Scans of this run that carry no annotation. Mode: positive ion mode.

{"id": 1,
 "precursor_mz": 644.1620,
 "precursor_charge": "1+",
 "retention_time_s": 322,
 "mz_array": [100.0398,125.0709,141.0665,146.0447,178.0500,186.0553,187.0718,188.0343,199.0712,201.0650,206.0448,223.0503,229.0607,229.0829,231.0772,241.0607,259.0713,287.0663,305.0771,356.0881,357.0724,358.1031,374.0984,404.1089],
 "intensity_array": [4,5,1,6,7,1,2,53,1,4,2,6,24,1,4,26,29,1,3,6,3,5,10,100]}

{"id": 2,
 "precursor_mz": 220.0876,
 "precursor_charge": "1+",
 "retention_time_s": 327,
 "mz_array": [128.9508,132.9794,146.9611,152.0496,169.9773,170.0597,171.0555,179.0604,188.0278,197.0710,220.0870],
 "intensity_array": [4,1,1,2,1,1,2,100,1,43,35]}

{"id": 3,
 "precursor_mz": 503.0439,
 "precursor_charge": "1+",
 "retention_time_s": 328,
 "mz_array": [181.0759,207.0554,225.0654,253.0057,271.0162,275.0109,284.9957,294.0326,298.9750,303.0057,308.0097,391.0258,415.0641,433.0745,447.0487,456.0893,459.0542,503.0443],
 "intensity_array": [5,2,4,62,37,1,35,3,24,5,1,1,8,100,2,2,2,3]}

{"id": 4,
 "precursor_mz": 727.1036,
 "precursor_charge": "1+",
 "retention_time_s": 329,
 "mz_array": [181.0760,207.0551,225.0659,253.0059,253.0289,255.0439,271.0155,271.0395,273.0547,276.0191,284.9956,289.0118,289.0451,297.0150,298.9749,299.0319,303.0062,315.0288,333.0388,378.0339,391.0240,400.0291,415.0621,432.0670,433.0728,446.0454,447.0486,451.1078,459.0620,463.0423,477.0874,495.0990,502.0372,503.0567,520.0455,521.0488],
 "intensity_array": [2,2,8,26,11,7,15,24,2,1,15,4,4,2,10,2,2,15,3,1,5,1,6,20,100,7,12,1,10,1,10,2,4,32,3,6]}

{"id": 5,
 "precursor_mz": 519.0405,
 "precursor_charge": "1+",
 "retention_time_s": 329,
 "mz_array": [179.0603,181.0761,207.0554,225.0658,253.0056,254.9850,269.0006,271.0163,272.9958,282.9799,284.9959,287.0120,294.0330,296.9954,298.9753,300.9901,303.0060,312.9901,331.0021,419.0577,431.0587,433.0345,443.0216,444.0250,445.0403,447.0522,449.0693,457.0376,461.0315,475.0489,493.0531,498.0649,516.0772,519.0387],
 "intensity_array": [5,2,7,12,27,7,19,16,2,5,11,4,1,13,9,3,2,4,2,4,7,3,1,1,1,3,39,4,1,100,3,4,1,69]}

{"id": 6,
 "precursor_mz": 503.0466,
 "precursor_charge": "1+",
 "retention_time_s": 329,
 "mz_array": [179.0607,181.0759,207.0562,225.0664,253.0057,255.0455,266.9863,271.0159,275.0129,284.9956,294.0334,297.0051,298.9748,299.0075,303.0064,315.0304,316.9858,359.1292,391.0246,415.0642,433.0744,447.0495,456.0910,459.0608,477.0900,503.0501],
 "intensity_array": [1,4,3,5,58,2,2,34,2,31,2,1,21,1,4,2,1,1,3,7,100,2,2,2,2,2]}

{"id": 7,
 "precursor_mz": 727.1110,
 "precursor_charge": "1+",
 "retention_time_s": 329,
 "mz_array": [181.0772,207.0548,225.0658,237.0339,253.0059,253.0291,255.0438,271.0153,271.0392,273.0546,284.9955,289.0095,289.0491,297.0169,298.9752,299.0334,303.0054,315.0284,333.0403,338.0444,391.0264,415.0630,432.0668,433.0723,441.0626,446.0439,447.0494,459.0760,465.0595,477.0874,495.0988,502.0361,502.5486,503.0625,520.0441,521.0570],
 "intensity_array": [2,4,11,2,27,19,10,13,46,4,16,5,7,5,11,4,2,26,6,2,6,7,20,100,2,7,13,14,2,16,3,4,2,46,3,9]}

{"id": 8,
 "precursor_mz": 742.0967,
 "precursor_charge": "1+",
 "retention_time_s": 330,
 "mz_array": [126.0069,268.9998,282.9803,312.1532,357.1139,418.0532,428.0346,429.0425,430.0492,443.0226,444.0301,445.0390,445.2531,446.0464,447.0525,448.0617,461.0327,462.0404,464.0577,473.0309,474.0409,476.0206,492.0515,518.0316,674.2082],
 "intensity_array": [3,5,4,2,13,4,8,7,8,25,7,13,3,10,3,18,5,12,35,7,50,4,99,100,3]}

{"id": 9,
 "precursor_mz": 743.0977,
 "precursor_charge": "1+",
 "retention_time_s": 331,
 "mz_array": [76.9803,84.0212,101.0176,168.1980,200.0941,209.7620,218.9086,225.0655,238.9751,253.0292,269.0010,271.0396,297.0203,307.9035,307.9586,315.0291,333.0410,358.9924,443.0252,444.0237,446.0436,447.0500,449.0690,464.0560,474.0412,475.0475,477.0839,492.0487,493.0524,503.0641,518.0272,519.0355,591.7852,679.4385],
 "intensity_array": [7,6,6,6,6,5,6,6,6,19,9,42,10,9,10,42,9,6,12,16,10,6,13,10,13,54,9,23,34,22,26,100,6,6]}

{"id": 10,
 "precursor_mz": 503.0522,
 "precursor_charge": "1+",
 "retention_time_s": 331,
 "mz_array": [89.0603,99.9801,121.9790,181.0764,225.0655,253.0056,271.0157,271.0400,281.9393,284.9951,298.9750,303.0076,315.0287,378.0313,415.0630,433.0746,447.0509,448.8572,459.0619,468.8678,503.0505],
 "intensity_array": [3,2,3,4,7,67,33,4,2,33,19,4,3,4,6,100,3,2,3,2,4]}

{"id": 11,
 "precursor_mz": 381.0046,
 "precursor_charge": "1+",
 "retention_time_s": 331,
 "mz_array": [216.1000,223.0514,239.9989,241.0610,251.9982,254.9851,255.9930,258.0073,267.9934,270.0082,272.9966,286.0035,291.0082,295.9857,299.9804,304.0142,307.9172,307.9450,313.9972,327.0296,334.9974,339.9771,357.9870,381.0059],
 "intensity_array": [2,3,3,9,3,3,4,3,3,10,10,81,4,18,3,100,4,4,29,9,3,39,40,5]}

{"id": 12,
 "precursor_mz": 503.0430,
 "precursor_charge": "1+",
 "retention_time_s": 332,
 "mz_array": [133.0868,175.2040,181.0768,225.0662,234.9070,253.0057,255.0454,271.0157,284.9956,294.0328,298.9750,303.0050,315.0300,391.0183,415.0638,433.0744,477.0956,503.0471],
 "intensity_array": [4,2,3,6,3,62,4,40,37,4,28,4,2,3,8,100,3,3]}

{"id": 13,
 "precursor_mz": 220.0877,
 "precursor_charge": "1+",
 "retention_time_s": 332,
 "mz_array": [128.9509,132.9795,146.9612,169.9771,170.0600,171.0555,179.0604,188.0273,197.0710,220.0869],
 "intensity_array": [4,2,2,2,1,2,100,2,44,33]}

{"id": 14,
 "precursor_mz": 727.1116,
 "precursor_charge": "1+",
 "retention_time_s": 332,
 "mz_array": [143.8991,181.0763,225.0665,238.1828,253.0062,253.0293,271.0159,271.0412,284.9949,297.0172,298.9760,315.0276,391.0260,415.0650,432.0671,433.0732,446.0454,447.0488,448.0576,459.0588,477.0856,502.0350,503.0532,521.0530,665.7480],
 "intensity_array": [3,3,5,3,25,7,12,17,14,5,14,11,4,8,21,100,5,14,3,8,10,8,30,9,3]}

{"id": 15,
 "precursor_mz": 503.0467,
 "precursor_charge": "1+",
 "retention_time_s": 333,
 "mz_array": [86.9919,89.0603,179.0600,181.0756,253.0059,271.0161,284.9955,294.0305,298.9749,303.0076,415.0620,433.0746],
 "intensity_array": [2,3,2,3,62,33,34,2,27,5,8,100]}

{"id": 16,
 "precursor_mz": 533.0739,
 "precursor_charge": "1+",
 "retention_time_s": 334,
 "mz_array": [131.9223,225.0649,237.0331,255.0440,273.0550,278.0592,281.0239,283.0193,296.0681,299.0337,309.0182,317.0433,327.0283,487.0722,505.8404],
 "intensity_array": [2,2,22,100,39,5,6,3,2,37,45,13,14,5,2]}

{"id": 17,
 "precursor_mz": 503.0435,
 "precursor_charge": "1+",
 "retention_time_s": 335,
 "mz_array": [89.0603,133.0855,181.0758,253.0056,271.0168,284.9954,298.9754,303.0058,415.0616,433.0742],
 "intensity_array": [3,2,4,61,34,34,27,7,4,100]}

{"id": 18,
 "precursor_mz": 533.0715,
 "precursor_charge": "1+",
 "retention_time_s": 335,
 "mz_array": [84.9603,237.0336,255.0439,273.0548,278.0591,281.0219,283.0152,299.0338,309.0183,317.0442,322.0508,327.0011,327.0301,487.0704,505.3567,515.8355],
 "intensity_array": [4,16,100,32,3,5,5,38,49,19,4,7,12,9,3,3]}

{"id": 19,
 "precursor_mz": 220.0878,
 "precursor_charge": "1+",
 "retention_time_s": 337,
 "mz_array": [84.9602,88.9691,102.9690,104.9847,116.0526,128.9509,132.9795,146.9615,152.0487,153.0453,155.0835,161.0119,163.0012,169.9776,170.0603,171.0542,179.0243,179.0604,179.9832,188.0279,197.0710,220.0870],
 "intensity_array": [2,1,1,2,1,8,3,6,2,1,1,2,2,3,1,3,3,100,1,4,48,34]}

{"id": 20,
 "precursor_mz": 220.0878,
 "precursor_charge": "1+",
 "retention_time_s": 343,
 "mz_array": [88.0224,88.9690,102.9694,104.9848,111.9848,114.9039,128.9510,132.9788,134.9948,146.9615,152.0494,153.0061,161.0118,163.0015,169.9772,170.0607,171.0554,178.9856,179.0232,179.0604,188.0278,197.0710,220.0869],
 "intensity_array": [1,2,1,2,2,1,9,2,2,4,2,1,2,1,5,2,3,1,3,100,6,45,35]}

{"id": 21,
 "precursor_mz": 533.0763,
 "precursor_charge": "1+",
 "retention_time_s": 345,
 "mz_array": [76.9796,84.9605,90.9106,207.1814,237.0343,255.0441,273.0538,281.0248,299.0348,307.9278,309.0182,317.0431,327.0291,417.1055,487.0685],
 "intensity_array": [5,4,3,4,21,100,33,9,39,8,52,21,20,4,5]}

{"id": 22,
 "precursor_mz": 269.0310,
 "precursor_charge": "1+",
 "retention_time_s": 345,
 "mz_array": [76.9705,81.0705,95.0861,226.0691,233.0687,251.0821,269.0300],
 "intensity_array": [5,6,5,7,5,6,100]}

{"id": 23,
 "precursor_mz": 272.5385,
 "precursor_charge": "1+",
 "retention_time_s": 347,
 "mz_array": [125.1271,144.0444,179.0600,181.0771,197.0708,207.0554,209.0609,225.0659,226.0684,227.0720,252.0269,253.0059,254.2477,261.0314,270.0181,271.0174],
 "intensity_array": [4,6,38,6,7,41,5,100,14,12,77,39,7,37,5,19]}

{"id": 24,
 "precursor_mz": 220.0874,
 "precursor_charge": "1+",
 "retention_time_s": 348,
 "mz_array": [88.9692,104.9852,113.9639,128.9508,129.0702,131.9743,132.9795,134.9956,146.9612,150.9889,152.0495,157.1017,161.0120,169.9772,170.0599,171.0550,179.0232,179.0604,188.0281,197.0710,220.0869],
 "intensity_array": [1,1,5,8,2,2,4,1,3,1,2,2,2,4,1,2,4,100,4,48,35]}

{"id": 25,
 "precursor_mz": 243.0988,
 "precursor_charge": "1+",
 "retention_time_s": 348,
 "mz_array": [84.9602,102.9709,115.0074,128.9513,133.0176,146.9619,151.0280,158.9617,161.0121,179.0228,183.1060,202.0394,225.0555,243.0990],
 "intensity_array": [54,5,5,11,14,5,9,9,100,67,4,7,5,86]}

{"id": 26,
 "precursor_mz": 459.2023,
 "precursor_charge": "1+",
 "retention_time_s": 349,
 "mz_array": [76.9781,76.9816,129.0702,131.0858,143.0855,157.1008,181.0758,185.0965,197.0710,209.0710,220.1316,284.0945,298.1102,307.9075,353.1629,363.1451,381.1593,399.1707],
 "intensity_array": [3,3,10,3,5,6,6,5,99,95,4,5,4,4,11,4,56,100]}

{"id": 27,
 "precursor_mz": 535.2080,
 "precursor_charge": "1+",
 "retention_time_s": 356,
 "mz_array": [76.9842,105.0703,143.0866,159.0696,169.1009,187.1122,263.0801,265.0606,267.0757,277.0607,283.0710,295.0711,307.8866,307.9171,307.9460,321.0859,425.1894,435.1675,453.1790,455.1951,463.1636,481.1751,499.1841],
 "intensity_array": [4,17,4,3,5,4,3,100,6,40,11,11,5,5,6,5,4,5,6,7,29,37,12]}

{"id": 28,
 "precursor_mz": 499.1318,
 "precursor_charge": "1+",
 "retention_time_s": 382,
 "mz_array": [129.0695,213.0905,235.0864,249.0660,250.0724,251.0802,261.0635,267.0768,335.1179,361.0966,379.1079,397.1215,445.1577,463.1649,467.1012,481.1753],
 "intensity_array": [1,1,1,18,1,3,100,8,1,3,7,2,5,11,1,3]}

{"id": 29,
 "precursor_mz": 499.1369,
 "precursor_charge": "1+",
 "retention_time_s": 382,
 "mz_array": [129.0703,143.0861,155.0859,157.1019,167.0858,193.0767,195.0800,211.0757,213.0909,221.0719,223.0869,235.0876,249.0658,250.0719,251.0816,261.0635,262.0752,263.0822,267.0765,269.0927,279.0765,335.1192,337.0979,351.1139,353.1292,361.0969,371.1579,379.1075,397.1199,401.1658,417.1592,419.1767,427.1447,445.1544,463.1655,481.1755],
 "intensity_array": [1,2,2,2,2,3,2,2,5,2,2,3,50,1,8,100,1,2,23,3,3,4,1,2,2,6,1,17,4,2,2,2,4,15,38,12]}

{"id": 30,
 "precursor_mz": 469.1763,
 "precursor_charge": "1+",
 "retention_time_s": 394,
 "mz_array": [133.0649,155.0853,183.0798,195.0920,206.0838,211.0749,222.0782,223.0865,229.0864,237.1022,247.0965,337.1334,355.1439,469.1756],
 "intensity_array": [41,3,1,2,2,1,1,100,2,2,6,3,17,2]}

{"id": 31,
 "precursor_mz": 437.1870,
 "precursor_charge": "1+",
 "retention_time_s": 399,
 "mz_array": [129.0700,141.0701,155.0854,195.0924,223.0865,224.0943,225.1022,235.0865,236.0942,237.1023,249.1018,323.1157,336.1260,337.1346,338.1432,391.1809,419.1752,437.1862],
 "intensity_array": [1,2,3,3,100,17,8,2,3,3,2,1,2,1,1,1,4,35]}

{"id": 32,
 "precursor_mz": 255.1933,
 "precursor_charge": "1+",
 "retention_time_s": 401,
 "mz_array": [76.9827,76.9865,83.0860,95.0861,109.1013,121.1027,181.1014,191.1786,214.2147,223.0863,241.8653,255.1929],
 "intensity_array": [8,10,8,11,6,6,7,5,4,6,5,100]}

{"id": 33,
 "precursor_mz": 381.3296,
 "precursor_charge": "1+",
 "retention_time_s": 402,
 "mz_array": [94.1041,95.9688,113.0169,129.0478,131.0275,145.0429,195.0919,223.0866,224.0945,225.1019,235.0874,236.0948,238.1101,255.0682,299.0729,317.0811,337.1335,340.3547,347.2886,348.1245,363.1485,363.3197,365.3002,381.3295],
 "intensity_array": [1,1,1,11,2,15,2,54,9,3,1,2,2,1,2,1,3,1,3,1,2,7,3,100]}

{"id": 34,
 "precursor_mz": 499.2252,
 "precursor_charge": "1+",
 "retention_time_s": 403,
 "mz_array": [111.9199,131.0853,157.1009,167.8886,193.0752,225.0679,239.0818,241.0613,243.9609,251.0809,265.0975,289.0971,333.1023,334.1095,335.1177,336.1256,347.1173,348.1259,349.1331,366.1353,367.1429,375.1870,385.1712,387.1884,388.1552,403.1802,413.1651,431.1751,434.1611,435.2089,449.1862,450.1933,463.2030,467.1978,481.2126,499.2213],
 "intensity_array": [1,2,2,1,1,3,4,3,1,2,2,6,2,17,22,4,5,2,4,2,4,2,3,6,3,29,4,68,4,2,78,2,43,2,100,22]}

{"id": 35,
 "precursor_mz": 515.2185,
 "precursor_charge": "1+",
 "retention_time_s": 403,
 "mz_array": [76.9891,89.0061,105.0703,115.0215,143.0163,143.0854,155.0854,161.0267,187.1118,221.0693,222.0785,223.0871,225.1019,237.0665,249.0659,250.0718,251.0797,262.0693,263.0810,267.0764,281.0922,291.0762,293.0897,305.0913,307.9365,307.9663,309.0868,403.1797,419.1774,437.1863,439.2009,447.1701,465.1807,479.1961,497.2069,515.2162],
 "intensity_array": [4,17,13,17,45,5,4,4,6,5,4,4,4,4,69,12,11,4,16,29,5,52,6,5,7,7,15,10,16,34,5,80,100,37,63,48]}

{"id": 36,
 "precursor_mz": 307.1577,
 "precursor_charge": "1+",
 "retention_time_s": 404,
 "mz_array": [151.1481,197.0113,198.9910,207.1380,213.0066,214.9857,225.0432,229.0014,229.7655,230.9810,231.0171,232.9959,239.0217,239.0579,241.0384,246.9896,247.0111,248.9906,255.0530,257.0329,267.0895,283.0846,307.1573],
 "intensity_array": [7,21,13,4,28,35,13,100,4,10,5,16,4,17,11,4,19,6,17,17,10,6,46]}

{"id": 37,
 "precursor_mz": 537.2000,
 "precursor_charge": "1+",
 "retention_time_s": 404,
 "mz_array": [300.2035,307.8495,461.1830,493.2090,496.1393,519.1943,537.1990],
 "intensity_array": [5,5,39,54,6,6,100]}

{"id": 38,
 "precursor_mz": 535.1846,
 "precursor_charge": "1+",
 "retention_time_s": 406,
 "mz_array": [76.9873,77.0680,307.9293,307.9612,389.6686,459.1679,480.3742,491.1938,535.1840],
 "intensity_array": [2,1,2,2,1,18,1,100,65]}

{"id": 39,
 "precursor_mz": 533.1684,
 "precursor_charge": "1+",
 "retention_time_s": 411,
 "mz_array": [80.0405,215.8672,241.0604,457.1508,489.1778,533.1675],
 "intensity_array": [3,4,5,26,100,88]}

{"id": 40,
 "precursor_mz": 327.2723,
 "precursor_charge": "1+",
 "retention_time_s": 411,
 "mz_array": [77.0060,81.0707,83.0864,95.0164,95.0863,96.9960,97.1017,109.0326,111.1173,113.0269,118.0320,135.0806,147.0840,157.9610,161.1001,231.0005,307.9567,307.9864,309.2615,327.2725],
 "intensity_array": [33,4,3,100,4,2,6,2,2,3,11,1,2,1,2,2,4,3,3,45]}

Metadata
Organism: Pseudomonas chlororaphis
Acquired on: Q-Exactive
Study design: Non-targeted MS/MS screening of three Pseudomonas isolates from agricultural soils that produce surfactant molecules. Cultures of each strain were analysed, apparently at different conditions or extraction types, alongside blanks and a QC.
Strain: SMMP3
Project: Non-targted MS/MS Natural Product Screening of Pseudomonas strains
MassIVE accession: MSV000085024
